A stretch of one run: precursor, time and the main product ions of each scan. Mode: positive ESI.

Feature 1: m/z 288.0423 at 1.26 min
[69.0335,2.2]
[113.0594,21.5]
[155.0700,4.7]
[177.9943,6.2]
[196.0051,7.2]
[205.9888,3.7]
[223.9998,100.0]
[225.0028,5.3]
[242.0104,25.0]
[243.0641,2.7]
[247.0158,30.1]
[248.0182,2.4]
[269.0894,3.4]
[271.0599,3.7]

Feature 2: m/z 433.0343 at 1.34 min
[56.9650,11.9]
[140.1177,1.5]
[163.0749,2.7]
[199.0968,3.4]
[208.0275,16.5]
[214.1064,2.6]
[215.1108,2.3]
[226.0381,38.7]
[226.0586,2.1]
[244.0482,2.7]
[272.0802,2.4]
[369.0367,100.0]
[370.0396,7.5]
[433.0366,2.3]

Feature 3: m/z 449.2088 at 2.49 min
[151.0722,2.7]
[161.0546,9.8]
[173.0543,28.3]
[193.0804,2.7]
[205.0803,72.6]
[217.0804,13.4]
[237.1064,26.7]
[249.1064,100.0]
[250.1095,5.9]
[355.1441,4.7]
[387.1711,82.2]
[387.2213,3.2]
[388.1735,7.0]
[419.1968,14.3]

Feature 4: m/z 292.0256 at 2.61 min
[70.9577,5.0]
[130.0648,10.8]
[142.9786,4.8]
[160.9892,3.0]
[168.9942,9.2]
[229.0851,5.7]
[250.9985,4.7]
[257.0800,20.0]
[259.0568,3.0]
[269.0099,100.0]
[270.0129,8.0]
[275.0904,5.7]
[287.0203,35.0]
[292.0261,12.0]

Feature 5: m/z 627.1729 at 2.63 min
[183.0320,1.5]
[201.0427,2.1]
[235.0265,7.6]
[253.0376,100.0]
[254.0408,5.4]
[271.0482,68.5]
[272.0522,4.1]
[276.0526,3.9]
[431.0998,39.2]
[432.1026,4.8]

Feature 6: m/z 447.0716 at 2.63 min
[142.9787,4.2]
[168.9942,7.4]
[197.0803,3.5]
[199.0046,3.8]
[250.9986,5.9]
[268.0003,4.5]
[269.0099,100.0]
[270.0129,8.2]
[286.0117,4.0]
[287.0203,30.2]
[292.0256,7.3]
[377.0669,16.2]
[387.0511,4.3]
[447.0721,69.1]

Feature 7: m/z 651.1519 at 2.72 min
[135.0802,14.4]
[233.0282,32.5]
[251.0386,13.9]
[259.0061,7.2]
[276.0222,8.7]
[277.0179,100.0]
[278.0208,8.2]
[294.0325,6.8]
[295.0284,84.7]
[296.0301,7.3]
[437.0703,10.4]
[454.0852,9.3]
[455.0804,94.5]
[456.0818,14.0]

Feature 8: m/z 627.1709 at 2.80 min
[201.0431,3.0]
[227.0591,1.1]
[235.0262,6.6]
[253.0378,100.0]
[254.0411,3.6]
[271.0484,68.6]
[272.0517,1.4]
[276.0535,6.3]
[294.0644,1.1]
[431.1003,46.8]
[432.1049,4.2]

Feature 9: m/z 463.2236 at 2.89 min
[205.0802,23.0]
[237.1062,12.3]
[249.1062,100.0]
[250.1088,5.6]
[253.0372,2.5]
[271.0479,1.8]
[463.2234,11.8]

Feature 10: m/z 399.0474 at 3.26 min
[148.0752,0.7]
[151.0723,0.8]
[253.0374,0.6]
[261.0179,0.7]
[263.0579,1.7]
[299.0338,0.7]
[299.0998,2.1]
[303.0281,2.2]
[305.1704,0.8]
[335.1796,0.9]
[339.0263,50.2]
[340.0295,4.7]
[367.2081,0.8]
[399.0472,100.0]

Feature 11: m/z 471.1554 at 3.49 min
[62.9818,6.8]
[88.9971,7.4]
[132.9868,22.9]
[154.9688,11.2]
[227.0784,6.7]
[237.0548,13.9]
[239.0784,61.7]
[247.0909,33.9]
[257.0888,24.9]
[271.0504,6.4]
[441.1438,8.3]
[453.1438,100.0]
[454.1472,17.0]
[471.1539,71.3]

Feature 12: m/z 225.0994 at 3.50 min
[55.0552,2.4]
[83.0489,1.6]
[111.0050,3.1]
[111.0438,9.8]
[119.0852,2.3]
[123.0437,4.4]
[125.0706,2.0]
[147.0801,1.6]
[165.0905,9.9]
[166.0944,1.7]
[183.1011,100.0]
[183.9686,2.5]
[184.1048,19.8]
[225.0987,61.6]

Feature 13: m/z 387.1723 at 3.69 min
[123.0437,1.6]
[153.0879,2.8]
[161.0542,18.0]
[175.0697,0.9]
[183.1006,2.9]
[193.0807,2.0]
[205.0807,9.6]
[325.1375,1.0]
[339.0644,0.7]
[351.0638,0.6]
[387.1738,100.0]

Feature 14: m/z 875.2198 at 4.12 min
[146.0334,29.5]
[161.0567,4.4]
[175.0361,5.4]
[187.0727,3.3]
[203.0673,22.0]
[204.0751,98.7]
[205.0785,5.0]
[236.0646,2.6]
[245.1014,2.5]
[268.0191,14.9]
[269.0268,25.0]
[385.1608,2.9]
[449.1048,100.0]
[450.1079,12.3]

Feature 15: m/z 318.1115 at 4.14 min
[81.0698,3.8]
[84.0806,4.7]
[122.0597,5.0]
[127.0386,4.6]
[163.0748,3.6]
[185.0704,3.3]
[186.0742,6.6]
[197.0806,3.5]
[253.0383,4.7]
[254.0688,12.3]
[272.0799,100.0]
[273.0840,7.0]
[290.0904,30.4]
[295.0956,21.0]

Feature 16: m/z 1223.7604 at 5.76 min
[360.2243,2.5]
[588.3712,2.1]
[602.3873,1.3]
[616.3651,100.0]
[617.3680,14.1]
[630.3802,55.1]
[631.3835,8.0]

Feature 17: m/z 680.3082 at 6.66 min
[288.0526,9.7]
[336.0755,9.3]
[364.0705,13.1]
[412.1559,35.9]
[421.1405,14.2]
[438.1431,18.4]
[440.1886,11.3]
[442.2031,9.1]
[465.1307,100.0]
[466.1340,13.5]
[609.2598,84.0]
[610.2628,16.8]
[637.2914,26.1]
[680.3081,36.3]

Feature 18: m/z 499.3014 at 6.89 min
[57.0701,1.2]
[89.0594,3.0]
[123.0437,1.5]
[133.0857,1.7]
[156.1378,2.5]
[165.0907,1.4]
[187.0724,5.8]
[205.0830,16.3]
[236.1484,2.3]
[317.2076,40.9]
[318.2111,4.1]
[335.2182,100.0]
[336.2216,10.0]
[499.2984,53.7]

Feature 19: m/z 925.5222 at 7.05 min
[173.0054,2.0]
[190.0831,1.1]
[214.0807,1.7]
[229.0678,10.2]
[241.0676,2.5]
[268.1275,1.0]
[273.0575,9.9]
[403.2073,2.2]
[404.2151,2.8]
[430.2313,3.2]
[456.2471,3.9]
[474.2573,100.0]
[475.2606,15.5]
[925.5265,1.3]

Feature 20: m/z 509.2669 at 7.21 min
[81.0698,1.6]
[394.1674,1.6]
[396.1859,3.9]
[414.1917,2.4]
[432.2046,5.8]
[450.2136,3.3]
[455.2177,1.7]
[467.3118,100.0]
[468.2580,1.7]
[468.3156,40.4]
[469.3173,2.3]
[486.2530,9.2]
[504.2610,4.7]
[509.2666,5.5]

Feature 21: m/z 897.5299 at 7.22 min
[396.1837,16.0]
[398.1402,9.9]
[414.1949,13.2]
[432.2043,26.0]
[450.2191,21.9]
[468.2410,50.2]
[470.1979,11.3]
[484.2125,9.3]
[486.2516,100.0]
[487.2571,11.4]
[504.2621,28.7]
[509.2676,44.0]
[879.5148,31.5]
[897.5314,18.1]

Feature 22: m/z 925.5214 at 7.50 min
[173.0054,2.0]
[190.0834,1.3]
[214.0808,1.8]
[229.0679,11.9]
[241.0678,3.5]
[268.1275,1.2]
[273.0576,11.8]
[403.2080,1.9]
[404.2155,3.1]
[430.2309,3.6]
[456.2471,4.5]
[474.2574,100.0]
[475.2606,12.5]
[925.5277,1.4]

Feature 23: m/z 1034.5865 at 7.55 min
[364.0706,8.1]
[412.1555,31.1]
[421.1407,10.7]
[438.1425,16.2]
[440.1880,9.3]
[442.2030,8.0]
[465.1304,83.4]
[466.1339,8.6]
[483.2057,7.0]
[609.2595,100.0]
[610.2623,15.8]
[637.2910,32.3]
[680.3084,91.5]
[681.3126,14.0]

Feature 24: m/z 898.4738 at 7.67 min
[398.1400,76.9]
[412.1566,79.5]
[470.1973,83.6]
[484.2133,86.2]
[486.2521,60.0]
[488.2067,56.2]
[502.2232,51.5]
[509.2679,30.8]
[511.2223,33.0]
[683.2950,31.9]
[827.4265,86.8]
[828.4305,31.0]
[855.4548,31.0]
[898.4743,100.0]

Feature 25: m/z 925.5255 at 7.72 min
[173.0054,1.8]
[190.0835,1.1]
[214.0809,1.6]
[229.0680,10.5]
[241.0679,2.8]
[273.0577,10.0]
[403.2078,2.2]
[404.2151,2.5]
[430.2311,3.2]
[456.2472,3.9]
[474.2575,100.0]
[475.2607,14.1]
[925.5301,1.4]

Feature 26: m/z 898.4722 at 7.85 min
[398.1402,92.7]
[412.1571,94.7]
[470.1974,93.1]
[484.2135,100.0]
[486.2523,39.9]
[487.1976,33.9]
[488.2073,62.2]
[501.2181,33.0]
[502.2238,61.0]
[511.2239,37.2]
[683.2955,33.8]
[827.4255,91.4]
[855.4550,32.8]
[898.4741,94.6]

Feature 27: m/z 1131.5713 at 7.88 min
[412.1556,84.3]
[430.1670,26.0]
[440.1868,18.2]
[465.1306,31.9]
[484.2135,86.5]
[501.2167,24.3]
[502.2233,63.5]
[525.2402,33.4]
[697.3120,25.0]
[769.3834,32.2]
[841.4402,55.3]
[912.4913,100.0]
[913.4961,19.2]
[1131.5778,84.4]

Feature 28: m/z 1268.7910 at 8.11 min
[412.1558,43.0]
[430.1664,15.0]
[465.1311,8.9]
[484.2128,53.4]
[501.2162,18.8]
[502.2234,40.9]
[525.2395,23.6]
[697.3113,18.6]
[769.3835,17.1]
[841.4404,43.9]
[842.4444,12.3]
[869.4724,16.8]
[912.4911,100.0]
[913.4941,33.1]

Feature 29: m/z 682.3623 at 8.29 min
[100.1118,43.4]
[200.1641,20.3]
[210.1483,100.0]
[228.1589,48.0]
[328.2108,12.4]
[466.1332,11.3]
[467.1357,7.6]
[525.1797,6.2]
[555.3621,7.6]
[581.2409,13.5]
[610.2619,9.8]
[611.2659,13.3]
[637.3032,13.6]
[638.3005,5.9]

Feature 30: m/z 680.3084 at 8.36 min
[288.0520,11.1]
[336.0757,10.6]
[364.0710,11.3]
[412.1558,35.0]
[421.1410,12.9]
[438.1430,16.9]
[440.1880,11.1]
[447.1180,10.6]
[465.1305,100.0]
[466.1334,13.7]
[609.2596,52.1]
[610.2629,12.3]
[637.2907,16.3]
[680.3090,18.1]

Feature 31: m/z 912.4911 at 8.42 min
[410.1395,25.1]
[412.1557,94.3]
[430.1662,30.3]
[483.2058,15.6]
[484.2129,100.0]
[485.2180,19.7]
[501.2159,38.5]
[502.2233,74.2]
[525.2399,20.0]
[769.3838,15.7]
[841.4404,55.6]
[842.4432,17.6]
[869.4718,18.6]
[912.4910,58.4]

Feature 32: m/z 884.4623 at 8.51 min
[396.1238,27.8]
[398.1408,91.1]
[412.1590,28.9]
[416.1515,32.5]
[470.1974,100.0]
[472.2628,77.0]
[487.1999,36.8]
[488.2075,75.5]
[511.2240,40.5]
[811.4820,52.5]
[812.4899,30.3]
[813.4058,76.1]
[841.4419,33.8]
[884.4717,60.3]

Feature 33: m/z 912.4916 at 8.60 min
[410.1400,23.6]
[412.1558,92.2]
[430.1662,29.4]
[483.2061,15.5]
[484.2131,100.0]
[485.2188,18.3]
[501.2162,38.2]
[502.2236,73.1]
[525.2397,19.1]
[769.3840,16.4]
[841.4403,56.7]
[842.4440,19.7]
[869.4723,18.9]
[912.4915,61.3]

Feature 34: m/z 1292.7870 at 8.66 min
[236.0888,13.5]
[380.2184,23.8]
[381.2218,2.9]
[434.2650,5.7]
[507.2025,3.7]
[525.2124,2.7]
[718.4053,2.6]
[772.4542,6.7]
[789.4707,3.1]
[790.4644,100.0]
[791.4677,24.0]
[863.4930,22.3]
[864.4949,5.7]
[1292.7863,9.3]

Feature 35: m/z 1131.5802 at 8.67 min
[412.1560,79.8]
[430.1669,26.5]
[465.1305,32.3]
[484.2133,91.0]
[501.2168,25.8]
[502.2236,61.2]
[525.2402,34.9]
[697.3113,24.7]
[769.3829,29.2]
[841.4409,57.9]
[869.4728,20.9]
[912.4915,100.0]
[913.4936,25.5]
[1131.5743,79.6]

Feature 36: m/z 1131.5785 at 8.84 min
[412.1555,70.5]
[430.1659,22.9]
[465.1305,28.1]
[484.2131,75.0]
[501.2157,23.5]
[502.2235,55.0]
[525.2398,31.9]
[697.3108,23.4]
[769.3829,24.6]
[841.4401,50.7]
[869.4725,19.7]
[912.4908,100.0]
[913.4925,25.3]
[1131.5780,76.9]

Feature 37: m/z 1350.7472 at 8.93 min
[236.0886,7.2]
[398.1396,7.1]
[412.1559,17.6]
[470.1972,9.0]
[484.2133,22.2]
[485.2183,6.9]
[502.2238,15.8]
[525.2404,10.8]
[827.4269,10.1]
[828.4304,7.4]
[841.4401,6.6]
[898.4753,10.0]
[912.4924,8.2]
[1350.7527,100.0]

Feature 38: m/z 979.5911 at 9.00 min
[306.2781,6.2]
[365.1041,4.8]
[412.1559,4.1]
[421.1303,3.0]
[484.2126,5.4]
[502.2239,3.1]
[537.3021,35.5]
[538.3052,4.5]
[699.3528,45.1]
[700.3562,8.2]
[817.5403,5.2]
[841.4398,3.7]
[912.4908,7.6]
[979.5925,100.0]

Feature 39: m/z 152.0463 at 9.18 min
[78.9985,4.7]
[88.0040,43.2]
[89.0017,12.1]
[97.0093,19.8]
[98.0070,5.5]
[100.0139,6.6]
[110.0598,10.5]
[111.0199,100.0]
[112.0175,26.9]
[115.9637,9.9]
[117.9591,2.6]
[120.0252,1.8]
[133.9743,6.1]
[138.9797,5.3]

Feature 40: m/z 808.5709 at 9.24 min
[58.0653,2.8]
[59.0730,4.0]
[81.0697,3.1]
[86.0962,17.4]
[95.0852,3.3]
[124.9995,4.0]
[146.9814,18.8]
[184.0729,100.0]
[185.0765,3.2]
[222.0883,5.6]
[262.2523,6.9]
[625.5123,4.8]
[749.5062,4.1]
[808.5720,4.3]

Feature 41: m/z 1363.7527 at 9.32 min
[412.1556,30.3]
[430.1662,10.5]
[465.1297,7.0]
[484.2130,33.1]
[501.2164,9.5]
[502.2234,24.1]
[525.2399,16.2]
[697.3105,13.5]
[769.3826,14.1]
[841.4407,20.7]
[869.4724,9.4]
[912.4912,18.8]
[935.4795,9.6]
[1363.7642,100.0]

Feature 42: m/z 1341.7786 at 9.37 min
[412.1559,46.2]
[413.1591,15.5]
[430.1665,22.6]
[484.2128,64.3]
[485.2168,18.6]
[501.2160,29.7]
[502.2223,49.0]
[525.2394,26.8]
[697.3113,20.2]
[769.3842,19.5]
[841.4404,49.7]
[842.4449,31.5]
[912.4910,100.0]
[913.4941,76.0]

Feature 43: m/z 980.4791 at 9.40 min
[306.2783,17.1]
[410.1397,17.3]
[412.1557,73.1]
[430.1669,24.6]
[484.2130,84.2]
[501.2165,29.4]
[502.2235,51.3]
[525.2398,34.1]
[697.3115,19.0]
[769.3827,19.9]
[841.4406,47.5]
[912.4916,100.0]
[913.4933,22.9]
[980.4720,20.4]

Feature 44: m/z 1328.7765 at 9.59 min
[412.1559,68.3]
[484.2127,67.3]
[485.2191,28.1]
[501.2158,43.6]
[502.2229,56.5]
[525.2393,35.4]
[827.4254,51.0]
[828.4287,30.9]
[841.4416,37.7]
[842.4415,30.8]
[898.4756,100.0]
[899.4785,79.7]
[912.4902,72.6]
[913.4951,62.5]

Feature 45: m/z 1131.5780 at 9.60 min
[412.1556,56.4]
[430.1665,18.3]
[465.1303,23.4]
[484.2129,62.4]
[501.2164,20.4]
[502.2234,41.7]
[525.2396,27.2]
[697.3111,20.5]
[769.3836,19.5]
[841.4402,48.7]
[869.4708,16.0]
[912.4908,100.0]
[913.4947,20.7]
[1131.5781,76.9]

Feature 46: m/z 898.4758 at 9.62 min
[398.1400,80.2]
[412.1570,79.5]
[470.1974,83.3]
[484.2131,84.2]
[487.2004,37.3]
[488.2075,59.8]
[501.2170,33.5]
[502.2233,57.6]
[511.2236,29.3]
[683.2954,31.0]
[827.4258,100.0]
[828.4294,31.1]
[855.4564,35.6]
[898.4750,98.3]

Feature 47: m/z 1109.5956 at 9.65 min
[412.1557,61.6]
[430.1671,26.6]
[438.1425,20.2]
[440.1888,18.6]
[465.1307,95.7]
[483.2051,26.2]
[484.2131,30.3]
[501.2166,45.9]
[502.2228,19.0]
[609.2590,100.0]
[637.2902,32.5]
[680.3085,76.0]
[894.4803,31.2]
[912.4909,38.2]

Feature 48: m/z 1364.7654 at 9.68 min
[412.1557,36.9]
[430.1663,12.4]
[484.2126,43.7]
[485.2169,16.0]
[501.2159,11.6]
[502.2231,30.8]
[525.2399,22.9]
[697.3109,14.5]
[769.3824,15.7]
[841.4396,23.4]
[842.4432,15.5]
[912.4912,19.8]
[913.4919,12.9]
[1364.7670,100.0]

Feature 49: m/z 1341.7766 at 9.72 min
[412.1555,49.4]
[430.1664,19.0]
[484.2131,57.5]
[501.2162,26.2]
[502.2229,41.0]
[525.2394,28.6]
[697.3108,16.1]
[769.3840,17.0]
[841.4401,47.4]
[842.4436,13.5]
[869.4723,16.7]
[894.4807,14.4]
[912.4905,100.0]
[913.4940,31.0]

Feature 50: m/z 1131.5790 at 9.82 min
[410.1379,21.8]
[412.1559,83.3]
[430.1664,27.8]
[465.1301,40.0]
[484.2130,100.0]
[501.2171,22.2]
[502.2234,69.6]
[525.2393,41.8]
[697.3120,29.0]
[769.3864,27.2]
[841.4399,52.5]
[912.4908,82.5]
[913.4919,21.3]
[1131.5763,52.5]

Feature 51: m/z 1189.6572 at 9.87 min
[483.2070,4.8]
[484.2114,4.2]
[518.2086,5.0]
[529.1984,17.2]
[545.1933,8.3]
[570.2243,4.2]
[671.3115,27.8]
[672.3141,6.0]
[689.3223,23.1]
[690.3289,4.4]
[712.3327,6.0]
[742.3599,15.5]
[760.3700,100.0]
[761.3731,18.1]

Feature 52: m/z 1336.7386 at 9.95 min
[163.0233,11.4]
[236.0887,15.1]
[380.2166,13.8]
[398.1411,11.4]
[412.1570,23.7]
[470.1978,13.5]
[484.2133,26.1]
[488.2080,12.4]
[502.2244,17.8]
[525.2399,10.6]
[841.4365,11.0]
[935.4816,28.1]
[936.4850,17.7]
[1336.7379,100.0]

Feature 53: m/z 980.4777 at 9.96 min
[410.1397,20.3]
[412.1558,82.1]
[430.1664,27.6]
[465.1298,17.7]
[484.2130,94.6]
[501.2162,25.8]
[502.2236,59.0]
[525.2399,36.7]
[697.3109,20.2]
[769.3824,22.2]
[841.4405,47.2]
[912.4915,100.0]
[913.4953,29.4]
[980.4742,21.4]

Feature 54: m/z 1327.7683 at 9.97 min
[398.1404,24.6]
[412.1561,74.0]
[430.1684,33.2]
[470.1971,33.4]
[484.2133,83.3]
[501.2172,35.8]
[502.2232,52.8]
[525.2400,42.2]
[827.4258,45.1]
[841.4377,46.8]
[894.4802,24.3]
[898.4754,100.0]
[912.4900,73.5]
[913.4950,21.0]

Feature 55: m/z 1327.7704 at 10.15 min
[398.1399,21.9]
[412.1559,64.2]
[430.1668,23.3]
[470.1976,26.2]
[484.2131,72.9]
[501.2163,31.9]
[502.2231,46.9]
[525.2395,30.2]
[827.4262,44.4]
[841.4401,35.9]
[898.4752,100.0]
[899.4767,21.4]
[912.4902,66.1]
[913.4940,21.0]

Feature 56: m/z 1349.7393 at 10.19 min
[236.0887,13.2]
[380.2181,9.9]
[398.1402,14.4]
[412.1565,33.5]
[470.1973,12.5]
[484.2131,40.9]
[488.2086,10.1]
[502.2239,27.1]
[525.2396,17.0]
[755.3674,13.4]
[827.4258,16.7]
[841.4382,10.7]
[921.4651,10.9]
[1349.7482,100.0]

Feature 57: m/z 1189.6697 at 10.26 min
[501.2122,6.1]
[518.2070,7.4]
[529.1984,31.8]
[545.1920,12.3]
[570.2250,7.0]
[671.3121,38.3]
[672.3134,9.1]
[689.3216,25.5]
[690.3262,5.7]
[712.3349,9.4]
[742.3621,21.7]
[743.3651,5.7]
[760.3702,100.0]
[761.3730,28.0]

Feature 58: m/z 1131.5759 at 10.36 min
[412.1559,75.8]
[430.1683,17.6]
[465.1297,28.7]
[484.2129,85.9]
[501.2166,20.1]
[502.2228,44.0]
[525.2401,31.2]
[697.3094,19.1]
[769.3846,23.0]
[841.4388,54.9]
[869.4678,19.6]
[912.4894,100.0]
[913.4918,25.0]
[1131.5608,76.7]

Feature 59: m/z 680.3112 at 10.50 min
[74.0963,100.0]
[270.0426,5.3]
[336.0774,5.9]
[412.1556,19.3]
[421.1401,5.8]
[438.1416,9.6]
[447.1209,4.9]
[453.1836,3.2]
[465.1306,58.5]
[466.1331,8.7]
[609.2603,26.9]
[610.2643,5.6]
[637.2929,9.6]
[680.3055,7.3]

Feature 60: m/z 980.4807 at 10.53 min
[410.1395,23.3]
[412.1557,89.0]
[430.1679,31.3]
[465.1303,21.7]
[484.2136,100.0]
[501.2170,26.3]
[502.2232,62.2]
[525.2388,38.8]
[697.3105,19.7]
[769.3837,24.4]
[841.4420,46.0]
[912.4924,77.0]
[913.4944,29.7]
[980.4740,23.5]

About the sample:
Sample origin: Alternaria
Instrument: Q Exactive
Sample: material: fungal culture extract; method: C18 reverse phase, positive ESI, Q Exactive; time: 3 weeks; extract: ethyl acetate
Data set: Chemical and Genetic Fungal Diversity
MassIVE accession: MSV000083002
